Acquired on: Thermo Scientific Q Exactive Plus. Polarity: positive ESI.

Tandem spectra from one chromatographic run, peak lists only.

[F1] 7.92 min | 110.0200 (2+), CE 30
strong (>30%): 68.1957 97.4235
medium (5-30%): 55.5579 115.8667 121.8056 141.6104 147.0395 161.1065 175.1675

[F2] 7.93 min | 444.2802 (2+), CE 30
strong (>30%): 87.0441
medium (5-30%): 89.0598 97.4272 101.0599 103.0389 131.0704 133.0860 427.2551 444.2802

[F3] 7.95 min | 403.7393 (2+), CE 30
strong (>30%): 89.0597 133.0858
medium (5-30%): 87.0443 90.0630 134.0892 144.0769 166.0895 177.1118 188.1032 210.1163 232.1294 254.1432 386.2420 395.2267 395.7271 525.2880 569.3147 613.3385 614.3469 657.3667
weak (<5%): 570.3206

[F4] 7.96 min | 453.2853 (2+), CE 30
strong (>30%): 87.0442 89.0598 133.0858
medium (5-30%): 68.2063 73.0288 102.0676 131.0702 177.1119 221.1385 228.6436 435.7685
weak (<5%): 80.0548 88.0475 97.4223 113.0598 175.0964 250.6565 436.2692

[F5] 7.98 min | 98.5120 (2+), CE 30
strong (>30%): 79.0545 81.0701
medium (5-30%): 55.0549 57.0342 57.5019 57.9354 59.8555 68.0366 68.0408 70.0657 71.0498 72.9376 75.0835 87.0042 88.0042 95.4365 96.0092 98.5118 104.7254 110.7999 113.9635 131.9738

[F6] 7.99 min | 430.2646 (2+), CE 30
strong (>30%): 87.0442 89.0598 103.0389 133.0859
medium (5-30%): 68.1773 73.0289 88.0758 97.4226 102.0674 103.0752 129.0545 131.0702 147.0652 177.1121 199.1253 221.1381 229.6517 243.1507 382.2203 390.7343 404.2336 413.2770

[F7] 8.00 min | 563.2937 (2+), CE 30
strong (>30%): 85.0286 97.0284 115.0390 145.0496 163.0601 295.1030 490.3527 592.3848 652.4055
medium (5-30%): 87.0443 91.0390 127.0389 133.0495 161.1323 255.2110 259.0819 325.1133 430.3310 491.3564 574.3749 593.3868 653.4101

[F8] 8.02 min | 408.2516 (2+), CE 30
strong (>30%): 87.0442 89.0598 103.0390 133.0859
medium (5-30%): 59.0498 73.0289 80.0548 102.0675 103.0753 124.0806 131.0702 147.0652 177.1122 199.1253 221.1387 243.1516 362.2225 382.2198 391.2255 391.7267 399.7385
weak (<5%): 155.0991

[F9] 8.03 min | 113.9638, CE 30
strong (>30%): 57.4674 60.3338 68.9894 68.9926 81.0799 97.4272

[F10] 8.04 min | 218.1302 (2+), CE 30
strong (>30%): 58.9957 85.0286 86.9901 105.0005 314.2325
medium (5-30%): 57.0705 60.0814 68.2670 68.2708 97.4216 97.4280 153.1273 162.1122 164.9719 166.9873 177.0908 195.1271 208.0140 255.1593 258.1702 272.1856 315.2369

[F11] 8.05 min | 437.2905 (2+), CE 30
strong (>30%): 87.0441 89.0598 133.0860
medium (5-30%): 67.8199 73.0288 90.0630 103.0391 131.0701 177.1118 221.1388 811.4968 812.4910 828.5161 829.5125
weak (<5%): 67.8239 97.4216 97.4281 102.0675 107.0700 175.0963

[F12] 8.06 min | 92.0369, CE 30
strong (>30%): 52.0187 85.0227 89.0020

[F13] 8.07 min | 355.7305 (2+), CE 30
strong (>30%): 59.0498 73.0288 89.0598 133.0857 177.1121
medium (5-30%): 58.0420 68.1029 80.0547 86.0966 87.0442 97.4218 97.4274 102.0676 117.0906 124.0809 125.0837 146.0936 155.0988 175.1333 199.1254 221.1386 339.2384

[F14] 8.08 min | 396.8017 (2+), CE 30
strong (>30%): 114.0914 396.8022
medium (5-30%): 67.7880 69.0705 87.0442 89.0598 96.0809 97.4230 103.0391 109.0574 113.1076 124.0755 131.0700 133.0857 209.1651 226.1916 322.2505 341.2435 387.7962 388.2974
weak (<5%): 129.0547 228.1593

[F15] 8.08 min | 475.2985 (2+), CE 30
strong (>30%): 87.0441 89.0598 133.0859
medium (5-30%): 68.1295 73.0289 80.0547 131.0703 177.1119 221.1393 228.6439 250.6567 457.7797 458.2973
weak (<5%): 90.0631 97.4261 113.0601 117.0910 134.0895 251.6641

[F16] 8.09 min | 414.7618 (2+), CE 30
strong (>30%): 89.0597 133.0858
medium (5-30%): 73.0288 80.0547 87.0441 102.0675 124.0806 155.0990 177.1120 199.1251 221.1383 243.1514 406.2481

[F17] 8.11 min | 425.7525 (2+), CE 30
strong (>30%): 89.0597 133.0858
medium (5-30%): 68.0675 87.0442 90.0631 134.0894 166.0900 177.1122 188.1029 210.1163 232.1286 254.1429 408.2547 417.2394 417.7417 525.2874 569.3146 613.3406 614.3466 657.3660 658.3649 701.3911

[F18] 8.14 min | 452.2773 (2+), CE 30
strong (>30%): 87.0441 89.0597 103.0388 133.0858
medium (5-30%): 68.1125 73.0288 80.0549 84.0809 97.4267 109.0574 131.0703 147.0652 177.1120 199.1251 221.1381 229.6515 243.1515 404.2335 412.7452 413.2462
weak (<5%): 97.4211 102.0677

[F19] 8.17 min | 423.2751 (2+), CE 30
strong (>30%): 89.0597 133.0858
medium (5-30%): 73.0288 80.0547 87.0441 102.0675 124.0806 177.1120 199.1252 221.1384 243.1516 406.2482 406.7499 414.7620
weak (<5%): 103.0389 155.0989 415.2628

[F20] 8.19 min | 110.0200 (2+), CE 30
strong (>30%): 50.5533 66.5705 66.7711 81.4143 90.0147 139.8622 139.9138 159.2341 164.0507 217.7375

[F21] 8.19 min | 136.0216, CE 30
strong (>30%): 68.0670 97.4225 136.0216
medium (5-30%): 52.1475 52.6332 52.7646 60.2271 60.3834 66.3628 73.7563 80.4107 87.8597 96.5473 96.6549 129.6769

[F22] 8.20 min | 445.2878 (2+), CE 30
strong (>30%): 89.0597 133.0858
medium (5-30%): 73.0288 80.0547 87.0441 102.0675 124.0805 177.1120 199.1251 221.1384 243.1513 428.2614 428.7630 436.7747 437.2761
weak (<5%): 155.0990 229.6518 265.1647

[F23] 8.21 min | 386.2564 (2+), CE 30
strong (>30%): 89.0597 133.0858 340.2089
medium (5-30%): 58.0418 59.0496 73.0288 80.0548 87.0441 102.0675 124.0812 155.0989 177.1117 193.0496 199.1248 221.1385 243.1512 340.7121 369.2308 369.7309
weak (<5%): 73.0652 265.1645 377.7434

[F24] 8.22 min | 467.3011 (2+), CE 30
strong (>30%): 89.0598 133.0858
medium (5-30%): 73.0289 73.0653 80.0548 87.0441 102.0676 103.0391 110.0715 156.0771 177.1123 199.1254 221.1385 243.1523 428.2612 428.7632 436.7749 437.2756 458.7859
weak (<5%): 90.0631 134.0899 229.6523

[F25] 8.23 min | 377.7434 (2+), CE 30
strong (>30%): 89.0597 133.0857 177.1121
medium (5-30%): 58.0420 59.0497 68.0671 73.0288 80.0548 87.0443 102.0676 124.0806 155.0988 199.1258 221.1385 243.1516 340.2093
weak (<5%): 90.0634 97.4210 97.4264 103.0386 340.7104

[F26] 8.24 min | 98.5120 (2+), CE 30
strong (>30%): 67.9206 79.0545 81.0702
medium (5-30%): 53.0392 55.0549 56.3113 56.9428 57.9355 70.0654 71.0497 72.9377 86.9464 87.0041 90.9476 97.0095 98.5122 113.9638 129.4654 131.9742 151.6174 192.1717 195.7878

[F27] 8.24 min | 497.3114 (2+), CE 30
strong (>30%): 87.0442 89.0598 133.0859
medium (5-30%): 73.0289 80.0548 102.0676 131.0702 177.1121 228.6440 229.6519 250.6582 251.6654 272.6715 479.7936 480.2949
weak (<5%): 113.0596 221.1387

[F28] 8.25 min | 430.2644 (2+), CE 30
strong (>30%): 87.0441 89.0598 103.0389 133.0858
medium (5-30%): 73.0289 80.0547 90.0631 102.0675 103.0753 124.0806 131.0702 147.0652 177.1120 199.1251 221.1384 229.6516 243.1513 265.1646 413.2380 421.7514 422.2526
weak (<5%): 251.6650

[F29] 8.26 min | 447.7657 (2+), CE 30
strong (>30%): 89.0598 133.0858
medium (5-30%): 68.3037 87.0441 90.0631 134.0892 144.0775 166.0906 177.1121 188.1026 210.1162 232.1293 254.1431 430.2674 439.2515 439.7528 569.3162 613.3403 657.3680 701.3940 702.3912 745.4221

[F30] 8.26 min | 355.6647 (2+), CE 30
strong (>30%): 124.0757 295.1550 343.1654 355.6647
medium (5-30%): 59.0498 89.0599 110.0600 122.0270 122.0601 123.0679 125.0843 295.6556 332.6613 339.2376 344.1710 465.2275 466.2329 467.2364
weak (<5%): 76.0219 96.0806 333.1635 464.2169

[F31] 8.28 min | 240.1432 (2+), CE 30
strong (>30%): 57.0705 58.9956 85.0286 86.9901 105.0004 162.1123 302.1978 358.2576
medium (5-30%): 60.0813 68.0492 68.0533 69.0705 71.0860 81.0699 89.0597 95.0856 97.4230 149.6041 195.1231 288.1809 316.2101 359.2625

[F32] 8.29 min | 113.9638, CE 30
strong (>30%): 64.7434 69.7765 69.7798 97.4225

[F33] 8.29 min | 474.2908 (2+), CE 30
strong (>30%): 87.0442 89.0598 103.0390 133.0858 229.1551
medium (5-30%): 68.0739 70.0656 72.0814 73.0288 102.0676 103.0754 120.0807 131.0700 147.0653 177.1125 221.1380 426.2472 434.7598 435.2583 448.2585 465.7772 474.2928

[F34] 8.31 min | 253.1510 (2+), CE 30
strong (>30%): 85.0285 95.0855 122.0271 155.6043 162.6121 183.6358
medium (5-30%): 60.0814 67.0548 69.0703 76.0219 81.0700 83.0858 98.9841 109.1012 144.1019 148.5963 163.1134 223.1691 258.1702 260.1490 272.1844 384.2745

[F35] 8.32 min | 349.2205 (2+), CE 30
strong (>30%): 73.0288 89.0598 133.0858 318.1963
medium (5-30%): 68.0594 80.0547 87.0441 97.4262 102.0673 117.0546 155.0991 177.1120 199.1253 205.1073 221.1381 243.1521 318.6985 459.2786
weak (<5%): 74.0321 164.1042 415.2581 503.3063

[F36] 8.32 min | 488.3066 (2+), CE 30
strong (>30%): 73.0289 87.0441 89.0598 101.0597 103.0388 133.0857
medium (5-30%): 68.3610 68.3649 97.4217 97.4275 131.0703 177.1128 221.1376 443.2486 471.2807
weak (<5%): 102.0677 450.2791

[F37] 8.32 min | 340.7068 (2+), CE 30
strong (>30%): 73.0288 89.0597 133.0858
medium (5-30%): 68.0518 80.0548 87.0440 101.0597 102.0675 117.0545 146.0936 155.0994 177.1120 199.1249 221.1380 318.1952
weak (<5%): 97.4233 124.0809 459.2800

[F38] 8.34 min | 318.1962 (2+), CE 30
strong (>30%): 89.0597 133.0858
medium (5-30%): 68.0160 73.0288 80.0547 87.0441 102.0676 124.0810 155.0990 177.1119
weak (<5%): 58.0420 146.0936

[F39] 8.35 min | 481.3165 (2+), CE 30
strong (>30%): 87.0441 89.0597 133.0858
medium (5-30%): 68.1216 73.0288 73.0653 97.4233 103.0389 131.0703 177.1120 221.1382 450.2746 472.8032 473.3079 899.5487 900.5372 916.5674 917.5693
weak (<5%): 175.0966

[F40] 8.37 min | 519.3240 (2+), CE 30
strong (>30%): 87.0441 89.0597 133.0858
medium (5-30%): 73.0290 80.0547 117.0911 131.0703 177.1122 228.6434 250.6561 271.0604 299.0620 327.2020 501.8069 502.3197
weak (<5%): 102.0674 113.0596 134.0891 206.6312 221.1382 229.6518 492.8036

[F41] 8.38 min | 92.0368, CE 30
strong (>30%): 52.0189 89.0023

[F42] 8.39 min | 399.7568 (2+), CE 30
strong (>30%): 59.0497 73.0288 89.0597 133.0858
medium (5-30%): 69.0821 71.0861 80.0546 87.0442 102.0675 111.0438 117.0909 129.0546 151.0961 155.0987 175.1330 177.1120 199.1248 221.1383 243.1518 265.1645 362.2228 383.2636

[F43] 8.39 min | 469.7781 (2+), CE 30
strong (>30%): 89.0597 133.0857
medium (5-30%): 87.0441 90.0630 134.0892 144.0770 166.0900 177.1120 188.1035 210.1165 232.1296 254.1418 276.1563 452.2808 461.2647 461.7673 613.3386 657.3656 701.3928 745.4166 789.4426 790.4446

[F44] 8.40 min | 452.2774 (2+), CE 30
strong (>30%): 87.0442 89.0598 103.0390 133.0859
medium (5-30%): 73.0289 80.0548 102.0675 103.0753 131.0702 147.0652 177.1121 199.1253 221.1385 229.6520 243.1516 251.6649 435.2516 443.7646 444.2668
weak (<5%): 90.0630 124.0806 236.6414

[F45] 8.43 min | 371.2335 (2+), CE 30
strong (>30%): 73.0288 89.0597 133.0858 340.2094
medium (5-30%): 68.0017 71.0860 80.0547 87.0440 91.0574 101.0596 102.0677 111.0440 129.0542 147.0654 155.0993 177.1121 199.1260 221.1385 243.1526 340.7095 348.7228 355.0701

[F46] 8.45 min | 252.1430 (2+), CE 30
strong (>30%): 85.0285 88.0394 416.2460
medium (5-30%): 55.0549 60.0814 67.0547 69.0704 81.0701 93.0698 95.0854 98.9842 105.0696 144.1022 154.5965 162.1125 169.1043 170.6099 179.5874 191.6328 230.1379 246.1333 274.1647

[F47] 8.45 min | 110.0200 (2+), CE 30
strong (>30%): 67.9204 97.4224 97.4283
medium (5-30%): 52.2610 68.8041 139.1214

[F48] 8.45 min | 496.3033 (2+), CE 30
strong (>30%): 87.0442 89.0598 103.0390 133.0858
medium (5-30%): 73.0288 80.0547 97.4249 102.0675 131.0707 147.0651 177.1122 191.0910 207.6387 221.1390 229.6517 251.6644 456.7747 470.2722 470.7729 478.7866 479.2856 487.7917

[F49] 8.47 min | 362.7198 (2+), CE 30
strong (>30%): 73.0288 89.0597 133.0858
medium (5-30%): 67.9645 80.0547 87.0440 102.0674 124.0805 155.0985 177.1120 199.1253 221.1378 243.1504 340.2089
weak (<5%): 58.0417 73.0653 90.0629 97.4275 340.7108

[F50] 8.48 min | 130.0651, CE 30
strong (>30%): 57.9003 69.6267

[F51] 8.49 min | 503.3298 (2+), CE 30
strong (>30%): 87.0441 89.0598 133.0858
medium (5-30%): 73.0289 90.0631 103.0390 131.0702 177.1123 221.1392 472.2880 494.8198 943.5704 960.5963 961.6011
weak (<5%): 495.3167 944.5644

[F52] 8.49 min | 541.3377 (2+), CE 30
strong (>30%): 87.0442 89.0598 133.0859
medium (5-30%): 80.0549 102.0676 131.0703 177.1117 221.1381 228.6443 250.6568 272.6697 514.8114 523.8196 524.3223
weak (<5%): 88.0476 113.0596 251.6652

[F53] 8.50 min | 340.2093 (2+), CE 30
strong (>30%): 89.0598 133.0859
medium (5-30%): 58.0419 59.0498 73.0289 80.0547 87.0442 102.0675 124.0807 155.0988 177.1120 199.1259

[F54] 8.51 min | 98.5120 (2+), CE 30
strong (>30%): 79.0545 81.0701
medium (5-30%): 53.0392 55.0549 56.0502 57.0343 57.9356 64.9845 67.8944 67.8983 70.0655 71.0496 72.9375 87.0043 88.0041 97.0092 113.9634 115.9643 116.9948 131.9739 133.9751 140.0102

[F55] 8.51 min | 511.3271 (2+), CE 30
strong (>30%): 89.0598 133.0859
medium (5-30%): 73.0289 80.0548 87.0441 102.0676 124.0807 177.1123 199.1249 221.1383 243.1516 251.6642 265.1650 472.2880 472.7886 480.8008 481.3042
weak (<5%): 131.0703 155.0992

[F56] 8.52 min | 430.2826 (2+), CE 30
strong (>30%): 89.0597 133.0858
medium (5-30%): 67.9390 73.0288 80.0548 87.0441 97.4244 102.0675 124.0807 146.0940 155.0991 177.1121 193.0495 199.1249 221.1386 229.6524 237.0756 243.1517 265.1645 384.2349 413.2565 421.7705

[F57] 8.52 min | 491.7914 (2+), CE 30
strong (>30%): 89.0598 133.0859
medium (5-30%): 68.0872 87.0442 90.0631 134.0894 177.1122 188.1028 210.1159 232.1293 254.1419 482.8069 483.2783 483.7799 613.3405 657.3660 701.3946 702.3946 745.4178 746.4258 789.4434 833.4786

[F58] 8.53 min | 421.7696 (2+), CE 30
strong (>30%): 89.0598 133.0859 177.1121
medium (5-30%): 59.0497 73.0289 80.0547 87.0442 102.0676 124.0807 155.0990 199.1253 221.1381 243.1516
weak (<5%): 130.0861 243.6538

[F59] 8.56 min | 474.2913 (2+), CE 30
strong (>30%): 87.0441 89.0597 103.0389 133.0858
medium (5-30%): 73.0289 73.0652 80.0548 102.0675 103.0752 131.0703 147.0651 177.1120 221.1387 229.6520 243.1512 457.2644 465.7780 466.2785
weak (<5%): 199.1256 236.6413 251.6656 265.1652

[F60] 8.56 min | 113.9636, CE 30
strong (>30%): 50.0088 51.3391 51.4734 60.0427 69.7802 95.1745 97.4243

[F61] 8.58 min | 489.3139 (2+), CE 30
strong (>30%): 89.0598 133.0859
medium (5-30%): 73.0289 80.0548 87.0442 102.0676 103.0389 177.1121 199.1253 221.1386 243.1516 251.6645 472.2880 472.7897 480.8012 481.3028
weak (<5%): 90.0631 124.0807 155.0989 207.6389 229.6519

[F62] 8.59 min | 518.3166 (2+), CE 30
strong (>30%): 87.0442 89.0598 103.0389 133.0859
medium (5-30%): 73.0289 97.4221 109.0571 131.0703 147.0651 175.0966 177.1125 191.0910 199.1254 221.1387 229.6522 243.1513 251.6641 299.0618 487.7905 492.2851 500.7975 501.3002

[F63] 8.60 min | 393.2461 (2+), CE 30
strong (>30%): 73.0288 89.0597 133.0857 362.2222
medium (5-30%): 67.9500 67.9542 80.0549 87.0441 97.4234 102.0675 150.0268 177.1119 199.1257 205.1074 221.1383 243.1514 362.7226 370.7351 503.3069
weak (<5%): 134.0892 371.2370 384.7327
